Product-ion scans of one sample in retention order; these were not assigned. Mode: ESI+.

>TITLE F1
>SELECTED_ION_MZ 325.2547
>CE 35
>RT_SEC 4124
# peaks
247.2672[8%] 268.1638[30%] 269.1732[100%] 307.2276[20%]
//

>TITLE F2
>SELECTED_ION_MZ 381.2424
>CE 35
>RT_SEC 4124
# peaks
321.3088[5%] 339.9806[5%] 345.2527[6%] 360.1423[4%] 363.1598[100%]
//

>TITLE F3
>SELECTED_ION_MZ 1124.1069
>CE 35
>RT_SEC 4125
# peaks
780.3091[62%] 879.2620[20%] 891.2056[45%] 999.0913[75%] 1006.1697[31%]
1010.0844[100%] 1034.7334[11%] 1078.6990[21%] 1087.9735[40%] 1105.4082[37%]
1106.6643[46%] 1115.2750[84%]
//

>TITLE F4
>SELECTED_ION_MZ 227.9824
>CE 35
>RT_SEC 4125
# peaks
186.9353[100%] 207.0940[7%] 208.9375[5%] 210.2144[8%] 211.1833[7%]
//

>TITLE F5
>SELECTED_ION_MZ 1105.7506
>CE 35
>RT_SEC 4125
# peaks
561.5538[100%] 691.6282[46%] 1052.5996[17%] 1078.3809[19%] 1087.1748[18%]
//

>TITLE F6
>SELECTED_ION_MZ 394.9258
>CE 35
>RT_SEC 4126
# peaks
377.4057[100%]
//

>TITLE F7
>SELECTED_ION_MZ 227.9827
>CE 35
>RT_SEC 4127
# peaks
170.1719[4%] 187.0159[100%] 207.2231[16%]
//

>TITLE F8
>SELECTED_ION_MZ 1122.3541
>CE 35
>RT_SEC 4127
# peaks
618.2587[5%] 654.1951[7%] 667.1853[5%] 758.2637[8%] 766.2257[9%]
767.3440[13%] 777.9883[13%] 778.8165[5%] 878.1409[16%] 879.2247[24%]
890.0840[48%] 890.8992[4%] 970.2788[11%] 990.1436[100%] 991.2262[12%]
1075.6307[4%] 1103.4554[11%]
//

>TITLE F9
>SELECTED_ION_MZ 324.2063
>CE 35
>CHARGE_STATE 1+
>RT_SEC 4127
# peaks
247.2638[5%] 268.1674[76%] 269.2634[100%] 307.2664[24%]
//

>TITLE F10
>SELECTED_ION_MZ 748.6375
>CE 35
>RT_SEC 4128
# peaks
250.2419[24%] 401.4536[31%] 432.9576[39%] 613.9726[18%] 616.5468[58%]
631.6639[17%] 657.3267[39%] 662.6454[11%] 674.9065[33%] 677.2816[65%]
698.8159[42%] 701.8102[72%] 707.3597[11%] 708.7595[48%] 712.3232[36%]
719.8605[100%] 725.2737[50%] 726.0507[38%] 730.3664[67%] 731.0465[41%]
731.9094[44%] 748.6435[96%]
//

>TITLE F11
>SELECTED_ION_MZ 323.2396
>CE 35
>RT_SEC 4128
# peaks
92.9906[7%] 106.9570[7%] 121.0203[18%] 131.1534[9%] 135.1230[17%]
149.1754[18%] 154.9757[10%] 167.0717[8%] 169.1320[16%] 171.1022[19%]
177.0982[7%] 179.1048[8%] 181.1469[12%] 183.1213[19%] 193.0390[7%]
194.9697[9%] 205.0790[13%] 209.1099[8%] 227.2654[6%] 235.1148[8%]
245.3021[15%] 247.2927[27%] 248.2786[6%] 261.2673[6%] 263.2666[7%]
265.0932[52%] 268.2218[32%] 277.2162[14%] 281.3393[7%] 282.1064[8%]
287.1928[8%] 302.7463[10%] 305.1447[100%] 305.8047[8%] 308.3466[20%]
314.8857[11%]
//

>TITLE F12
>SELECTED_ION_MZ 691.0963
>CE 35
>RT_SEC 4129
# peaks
313.1856[14%] 329.2304[18%] 352.3790[8%] 365.1840[9%] 390.3943[14%]
394.2573[34%] 407.0366[13%] 449.3382[6%] 473.7019[16%] 477.1825[5%]
493.8903[21%] 523.6700[27%] 531.1767[10%] 538.8053[15%] 562.9437[9%]
574.5156[23%] 575.1430[7%] 610.4781[20%] 630.5704[6%] 637.6287[26%]
646.7803[18%] 647.8785[12%] 655.2966[13%] 657.1258[10%] 661.6157[60%]
665.0883[41%] 672.8000[100%] 673.4911[39%]
//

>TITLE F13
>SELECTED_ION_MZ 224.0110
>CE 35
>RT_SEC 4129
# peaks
182.9733[100%] 200.8845[8%] 205.1328[9%] 206.1612[5%] 207.0847[19%]
208.0873[17%]
//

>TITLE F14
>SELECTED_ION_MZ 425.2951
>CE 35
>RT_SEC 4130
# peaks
177.1868[9%] 191.0300[7%] 193.1497[7%] 201.1976[10%] 221.1726[12%]
237.1714[38%] 240.0392[16%] 251.0775[9%] 254.9904[17%] 260.0663[6%]
263.0766[9%] 281.2414[9%] 293.0868[15%] 299.3281[12%] 309.2883[10%]
313.2982[7%] 329.0018[10%] 331.0990[10%] 337.0391[25%] 343.0855[9%]
354.7652[19%] 365.3061[58%] 367.1593[26%] 371.2115[6%] 378.6656[10%]
383.4414[26%] 389.2512[14%] 393.3144[8%] 394.8699[15%] 397.1280[7%]
401.9571[40%] 407.4315[100%] 408.3027[11%] 411.4785[12%] 412.8691[27%]
416.8002[16%]
//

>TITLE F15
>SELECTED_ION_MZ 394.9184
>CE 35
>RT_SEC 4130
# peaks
376.4101[24%] 377.3834[100%]
//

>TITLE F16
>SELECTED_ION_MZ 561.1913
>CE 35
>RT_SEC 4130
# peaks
223.0392[4%] 257.0924[6%] 288.0858[11%] 290.2697[12%] 319.3559[14%]
337.3846[4%] 344.9968[12%] 349.2483[15%] 365.6704[6%] 368.1655[8%]
371.4062[4%] 395.3743[15%] 423.2742[11%] 433.7148[4%] 457.1878[4%]
465.9926[16%] 473.3947[14%] 488.9489[5%] 500.4482[5%] 505.0057[5%]
513.1888[7%] 514.9707[52%] 517.8301[8%] 520.1030[14%] 523.3822[7%]
526.6119[9%] 531.0814[13%] 532.7877[8%] 535.6122[9%] 537.6797[5%]
542.9967[100%] 543.7960[7%] 549.6080[9%] 552.2173[15%]
//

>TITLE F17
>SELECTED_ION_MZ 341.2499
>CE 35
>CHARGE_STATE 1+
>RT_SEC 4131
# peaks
135.0930[4%] 323.2990[100%]
//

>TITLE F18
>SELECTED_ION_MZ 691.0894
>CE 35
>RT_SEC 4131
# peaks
307.0622[7%] 423.4587[4%] 439.8516[5%] 479.2996[5%] 492.5059[7%]
499.3675[19%] 535.5394[12%] 561.4898[28%] 588.5605[6%] 608.8267[4%]
611.5961[5%] 613.3848[8%] 623.9066[6%] 627.1965[16%] 631.3130[11%]
633.3430[10%] 643.1060[12%] 644.5135[5%] 646.8412[4%] 651.8893[6%]
654.2120[8%] 655.2595[34%] 665.8056[4%] 667.5868[6%] 673.1161[100%]
683.7747[22%]
//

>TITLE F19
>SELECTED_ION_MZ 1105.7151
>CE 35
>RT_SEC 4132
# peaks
621.6921[56%] 772.0582[23%] 910.8030[14%] 1024.3501[59%] 1087.1367[100%]
//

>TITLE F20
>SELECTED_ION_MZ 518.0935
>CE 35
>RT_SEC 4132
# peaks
154.9492[8%] 156.0925[12%] 213.0632[7%] 221.0814[14%] 222.1523[12%]
222.9191[6%] 255.1517[7%] 258.9783[35%] 265.1133[14%] 270.0033[10%]
289.2431[8%] 331.2630[13%] 383.3168[15%] 405.9888[19%] 424.0934[10%]
434.7498[23%] 445.1171[12%] 456.2809[7%] 460.0640[9%] 464.3066[24%]
472.1535[56%] 473.4296[23%] 474.8856[6%] 477.0509[22%] 481.7538[15%]
483.2965[22%] 485.3784[13%] 488.4481[17%] 489.8179[17%] 495.7283[15%]
499.3761[100%] 500.2237[59%] 500.9809[18%] 503.5574[13%] 508.7023[9%]
509.7906[35%]
//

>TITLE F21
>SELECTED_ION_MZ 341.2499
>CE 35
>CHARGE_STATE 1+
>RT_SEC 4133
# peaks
323.2752[100%]
//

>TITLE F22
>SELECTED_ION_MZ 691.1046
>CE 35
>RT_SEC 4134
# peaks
323.3925[13%] 327.3985[17%] 395.2152[14%] 455.3712[8%] 468.3629[11%]
522.7826[17%] 528.7150[11%] 542.7317[13%] 546.6370[9%] 564.9491[14%]
581.3961[10%] 591.1040[18%] 592.6232[23%] 630.9000[25%] 633.1265[11%]
635.5107[29%] 644.6545[15%] 647.1555[14%] 655.1655[6%] 658.1854[11%]
663.1507[32%] 672.9079[100%] 673.6833[49%] 680.5402[15%] 681.5082[14%]
//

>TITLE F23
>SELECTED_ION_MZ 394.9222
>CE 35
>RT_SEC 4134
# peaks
133.9721[4%] 348.6915[7%] 376.4174[20%] 377.3804[100%]
//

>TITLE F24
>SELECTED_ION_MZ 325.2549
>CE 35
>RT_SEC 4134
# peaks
213.1992[5%] 268.2833[43%] 269.2832[100%] 307.3801[19%]
//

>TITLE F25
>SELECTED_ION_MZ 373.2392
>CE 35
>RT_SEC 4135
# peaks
155.0099[8%] 157.2068[7%] 177.1281[7%] 182.9948[5%] 199.2224[8%]
223.1300[9%] 241.2772[4%] 243.2638[5%] 245.1313[6%] 271.1840[11%]
279.2898[29%] 281.2638[19%] 284.7802[13%] 297.0485[4%] 299.2206[21%]
301.1111[9%] 309.1758[5%] 313.3660[15%] 314.1619[8%] 327.2332[26%]
331.3818[12%] 333.1400[8%] 335.3810[4%] 337.2444[35%] 338.3585[7%]
344.0666[7%] 354.6808[74%] 355.3604[100%] 357.3447[5%] 364.0913[33%]
//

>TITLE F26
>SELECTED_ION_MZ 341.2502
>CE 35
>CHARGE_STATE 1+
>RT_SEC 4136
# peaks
323.2639[100%]
//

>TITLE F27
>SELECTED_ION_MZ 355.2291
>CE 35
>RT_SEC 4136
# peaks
313.7821[27%] 326.3826[7%] 337.2950[100%]
//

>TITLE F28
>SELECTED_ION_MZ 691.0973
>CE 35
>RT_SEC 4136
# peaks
230.0156[29%] 246.1442[10%] 279.0643[13%] 353.0928[32%] 405.0265[39%]
417.1404[10%] 505.5704[46%] 520.7137[31%] 522.3774[20%] 547.3659[53%]
549.6587[19%] 554.3148[11%] 575.7012[43%] 577.2952[19%] 595.1310[16%]
603.1867[23%] 610.8770[15%] 618.4565[29%] 624.0825[12%] 627.3387[39%]
629.2819[100%] 632.3736[23%] 636.6085[15%] 637.5125[21%] 644.2872[16%]
645.6426[30%] 648.6298[12%] 655.0507[74%] 659.0835[13%] 672.9196[88%]
673.6144[24%] 676.2687[17%]
//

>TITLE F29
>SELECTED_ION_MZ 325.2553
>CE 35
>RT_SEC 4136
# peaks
247.2039[5%] 268.1635[34%] 269.1703[100%] 307.1760[27%]
//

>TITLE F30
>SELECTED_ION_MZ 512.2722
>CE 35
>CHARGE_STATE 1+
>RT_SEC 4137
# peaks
202.9803[5%] 229.2515[6%] 234.9625[7%] 239.0892[9%] 253.1991[39%]
264.0482[5%] 286.7747[9%] 293.0659[10%] 307.2703[20%] 326.3345[42%]
340.1497[7%] 345.3857[8%] 349.9348[7%] 363.2157[38%] 391.1157[5%]
398.4870[11%] 411.4430[17%] 417.4061[9%] 424.4101[27%] 426.1107[12%]
433.8634[8%] 438.0287[15%] 449.3630[22%] 467.2061[12%] 470.7496[48%]
476.2790[18%] 478.2725[11%] 484.4835[28%] 487.6860[5%] 489.0431[35%]
493.4869[75%] 494.3594[100%] 495.4283[30%] 496.9528[37%] 502.7917[8%]
//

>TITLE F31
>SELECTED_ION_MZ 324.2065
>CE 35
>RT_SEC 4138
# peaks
268.1548[100%]
//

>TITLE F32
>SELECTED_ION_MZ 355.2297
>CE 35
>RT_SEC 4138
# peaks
266.9459[5%] 314.1174[18%] 319.2489[7%] 331.7117[5%] 337.1521[100%]
//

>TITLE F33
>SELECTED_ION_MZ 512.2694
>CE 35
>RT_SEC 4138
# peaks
188.0560[7%] 287.0105[11%] 333.2435[5%] 341.9500[5%] 352.1946[13%]
381.0472[19%] 396.9385[6%] 405.3769[6%] 415.0722[5%] 423.2272[8%]
424.4773[39%] 438.3870[7%] 452.0829[21%] 456.4512[12%] 465.1263[5%]
466.0300[12%] 475.0096[29%] 494.0897[100%] 495.0126[42%] 496.9528[6%]
503.5578[20%]
//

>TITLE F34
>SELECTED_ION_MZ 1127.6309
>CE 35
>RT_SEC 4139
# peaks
888.1511[100%] 1093.0615[37%] 1095.9479[76%]
//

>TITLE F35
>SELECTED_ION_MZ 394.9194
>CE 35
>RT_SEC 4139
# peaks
376.4637[20%] 377.3037[100%]
//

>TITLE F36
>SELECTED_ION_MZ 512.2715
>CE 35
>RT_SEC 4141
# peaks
161.1490[18%] 238.0503[20%] 244.8032[9%] 253.9181[11%] 270.3022[8%]
286.8749[19%] 287.8840[6%] 289.1418[10%] 294.1195[9%] 308.3578[12%]
309.3622[8%] 336.6600[16%] 341.0745[12%] 368.2499[8%] 380.0025[11%]
383.4007[5%] 391.9586[64%] 401.7344[12%] 410.3121[19%] 434.5052[59%]
437.4078[12%] 438.0109[17%] 447.3579[6%] 456.0604[43%] 465.8678[11%]
468.3184[50%] 474.2722[10%] 477.7348[13%] 481.2752[8%] 486.0771[28%]
489.0164[7%] 491.1620[32%] 493.6011[24%] 494.5749[100%] 495.7037[44%]
507.2451[13%]
//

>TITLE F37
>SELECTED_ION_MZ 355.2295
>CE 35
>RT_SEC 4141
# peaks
243.1914[5%] 266.9749[8%] 313.7762[34%] 336.6751[29%] 337.3112[100%]
//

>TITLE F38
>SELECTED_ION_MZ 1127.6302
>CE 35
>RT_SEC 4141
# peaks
1094.9895[100%] 1102.6486[81%] 1109.9874[41%]
//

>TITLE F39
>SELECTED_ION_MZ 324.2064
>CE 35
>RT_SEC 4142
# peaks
268.1490[100%]
//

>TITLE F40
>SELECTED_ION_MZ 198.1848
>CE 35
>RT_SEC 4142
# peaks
66.9259[15%] 68.9647[45%] 70.0832[4%] 71.9849[21%] 79.0177[22%]
81.0027[44%] 83.0225[90%] 84.0507[4%] 84.9614[6%] 86.0532[21%]
93.0430[40%] 94.9698[50%] 96.0404[7%] 96.9930[100%] 99.0141[5%]
100.0530[39%] 107.0132[53%] 109.0115[17%] 110.9990[40%] 114.0429[35%]
121.0119[59%] 123.1660[8%] 123.9556[13%] 125.0113[23%] 128.1084[30%]
135.0184[8%] 138.1136[12%] 139.0612[15%] 157.0449[31%] 163.1933[15%]
177.1433[9%] 180.1940[32%] 181.1658[7%]
//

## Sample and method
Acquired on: LTQ-FT (Thermo Fisher Scientific)
Sample: blank injection
Project: LC-MS analysis of parsley
